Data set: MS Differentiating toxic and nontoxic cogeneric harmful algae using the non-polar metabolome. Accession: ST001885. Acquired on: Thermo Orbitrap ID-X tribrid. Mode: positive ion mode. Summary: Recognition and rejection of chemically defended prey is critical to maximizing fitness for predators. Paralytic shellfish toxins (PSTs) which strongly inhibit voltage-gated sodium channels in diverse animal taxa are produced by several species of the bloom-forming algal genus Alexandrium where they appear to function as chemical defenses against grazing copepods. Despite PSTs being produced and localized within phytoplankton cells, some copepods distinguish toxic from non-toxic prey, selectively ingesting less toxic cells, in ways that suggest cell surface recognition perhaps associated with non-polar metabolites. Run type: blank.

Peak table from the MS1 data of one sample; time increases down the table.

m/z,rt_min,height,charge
482.493,2.96,7.1e4,-
488.872,2.96,6.8e4,-
880.672,2.96,6.5e4,-
1150.020,2.96,6.1e4,-
407.340,2.96,5.7e4,-
283.175,2.96,5.5e4,-
983.741,2.96,5.3e4,-
584.489,2.96,4.9e4,-
684.562,2.97,3.7e5,1
748.464,2.97,1.4e5,1
753.419,2.97,1.1e5,1
776.495,2.97,9.8e4,-
428.457,2.97,8.9e4,-
524.504,2.97,5.8e4,-
498.536,2.97,5.6e4,-
427.437,2.98,4.6e5,1
173.449,2.98,1.3e5,-
608.598,2.98,1.0e5,-
454.227,2.98,9.2e4,-
818.542,2.98,9.1e4,-
495.488,2.98,6.4e4,-
507.445,2.98,5.3e4,-
336.326,2.99,1.1e5,-
814.625,2.99,6.8e4,-
553.407,3.00,2.7e5,1
809.674,3.00,2.4e5,1
728.701,3.00,2.1e5,-
787.692,3.00,1.9e5,1
609.601,3.00,6.6e4,-
820.606,3.00,4.9e4,-
640.536,3.01,3.6e5,1
612.163,3.01,3.2e5,1
548.452,3.01,1.5e5,1
594.582,3.01,1.2e5,1
465.377,3.01,1.0e5,-
829.584,3.02,4.1e5,1
828.564,3.02,1.5e5,-
822.482,3.02,1.2e5,1
766.465,3.02,6.8e4,-
780.620,3.02,6.4e4,-
1174.884,3.02,6.1e4,-
540.889,3.02,5.6e4,-
576.483,3.02,5.0e4,-
458.495,3.03,5.2e5,-
729.704,3.03,1.1e5,-
806.508,3.03,1.0e5,1
770.599,3.03,7.2e4,-
757.544,3.03,5.8e4,-
666.552,3.04,2.6e5,1
324.326,3.04,8.2e4,-
556.860,3.04,6.4e4,-
596.510,3.05,3.1e5,1
466.535,3.05,5.1e4,-
610.525,3.06,3.4e5,1
666.633,3.06,2.9e5,1
350.342,3.06,1.4e5,1
626.598,3.07,1.4e5,1
726.573,3.07,1.2e5,1
392.389,3.07,7.9e4,-
396.456,3.07,7.3e4,-
280.264,3.07,5.4e4,-
598.468,3.08,5.4e4,-
429.387,3.08,1.4e5,1
312.326,3.08,1.0e5,-
424.897,3.08,8.5e4,-
778.632,3.08,7.7e4,-
467.371,3.08,7.1e4,-
750.601,3.08,7.0e4,-
482.504,3.08,5.9e4,-
580.515,3.08,5.8e4,-
822.630,3.08,5.7e4,-
241.173,3.08,5.3e4,-
1000.750,3.08,5.0e4,-
552.483,3.09,3.2e5,1
462.415,3.09,1.6e5,1
399.347,3.09,1.1e5,1
587.501,3.09,1.1e5,-
362.926,3.09,8.4e4,-
320.256,3.09,7.3e4,-
451.376,3.09,5.8e4,-
507.471,3.09,5.7e4,-
417.381,3.09,5.4e4,-
408.308,3.10,3.0e5,1
226.951,3.10,2.8e5,-
406.329,3.10,2.4e5,1
421.329,3.10,1.6e5,1
430.914,3.10,1.6e5,-
395.400,3.10,1.5e5,-
444.405,3.10,1.4e5,1
713.518,3.10,1.3e5,1
376.319,3.10,1.1e5,1
450.319,3.10,8.9e4,-
392.314,3.10,8.7e4,-
374.303,3.10,8.4e4,-
385.361,3.10,8.3e4,-
493.473,3.10,7.3e4,-
498.901,3.10,7.1e4,-
429.405,3.10,6.9e4,-
336.251,3.10,6.8e4,-
1034.993,3.10,6.7e4,-
390.298,3.10,6.6e4,-
294.939,3.10,6.5e4,-
837.236,3.10,6.0e4,1
580.578,3.10,6.0e4,-
266.173,3.10,5.6e4,-
564.483,3.10,5.5e4,-
318.240,3.11,1.3e5,1
250.178,3.11,8.1e4,-
488.395,3.11,7.2e4,-
923.158,3.11,7.1e4,1
414.868,3.11,6.2e4,-
836.236,3.11,6.2e4,-
492.884,3.11,5.8e4,-
520.436,3.12,3.5e5,1
653.441,3.12,2.3e5,1
288.922,3.12,2.0e5,-
682.546,3.12,1.3e5,1
473.414,3.12,1.2e5,1
437.193,3.12,1.2e5,-
361.222,3.12,1.1e5,-
519.368,3.12,9.4e4,-
409.452,3.12,9.2e4,-
831.575,3.12,8.5e4,-
433.331,3.12,8.1e4,1
493.350,3.12,7.8e4,-
1012.758,3.12,6.3e4,1
921.160,3.12,5.9e4,-
498.292,3.12,5.7e4,-
786.588,3.12,5.6e4,-
712.495,3.12,5.4e4,-
697.479,3.13,3.8e5,1
495.525,3.13,3.7e5,1
726.530,3.13,2.5e5,1
455.313,3.13,1.7e5,1
216.923,3.13,1.4e5,-
691.397,3.13,9.2e4,1
173.449,3.13,7.5e4,-
610.577,3.13,7.4e4,-
334.235,3.13,6.6e4,-
560.518,3.13,5.9e4,-
463.353,3.13,5.5e4,-
768.577,3.13,5.3e4,-
346.881,3.13,4.9e4,-
479.392,3.14,4.5e5,-
437.345,3.14,3.6e5,-
622.525,3.14,3.2e5,1
435.322,3.14,7.8e4,-
432.388,3.14,6.3e4,-
712.515,3.14,5.9e4,-
582.546,3.14,5.3e4,-
500.290,3.14,5.2e4,-
711.494,3.15,2.9e5,1
508.457,3.15,2.4e5,1
247.167,3.15,2.1e5,-
956.724,3.15,1.2e5,1
638.520,3.15,1.1e5,1
783.575,3.15,9.5e4,-
509.381,3.15,6.1e4,-
566.499,3.16,3.5e5,1
405.382,3.16,1.1e5,1
803.543,3.16,1.0e5,-
687.415,3.16,8.0e4,1
778.604,3.16,7.7e4,1
536.588,3.17,3.1e5,1
766.554,3.17,2.3e5,1
710.491,3.17,2.2e5,-
484.520,3.17,2.0e5,1
448.327,3.17,1.6e5,1
682.460,3.17,1.1e5,1
752.538,3.18,3.9e5,1
439.426,3.18,5.0e4,-
431.376,3.19,6.0e4,-
669.491,3.20,1.7e5,1
692.567,3.20,1.2e5,-
594.494,3.20,6.6e4,-
536.488,3.20,6.2e4,-
441.441,3.20,5.4e4,-
469.386,3.20,5.3e4,-
564.398,3.20,5.0e4,-
464.431,3.21,1.2e5,1
492.462,3.21,7.3e4,-
912.698,3.21,2.5e5,1
612.556,3.21,9.2e4,1
891.278,3.21,6.4e4,1
877.262,3.22,4.3e5,1
878.282,3.22,3.1e5,1
855.207,3.22,1.3e5,1
547.520,3.23,6.6e4,1
702.572,3.24,1.0e5,1
734.578,3.24,9.1e4,1
438.349,3.24,5.4e4,-
578.499,3.25,2.9e5,1
621.586,3.26,1.7e5,1
435.344,3.26,6.2e4,-
574.468,3.26,6.0e4,-
606.530,3.26,5.1e4,-
413.363,3.27,6.9e4,1
425.360,3.27,6.6e4,-
500.467,3.27,5.7e4,-
579.423,3.27,5.0e4,-
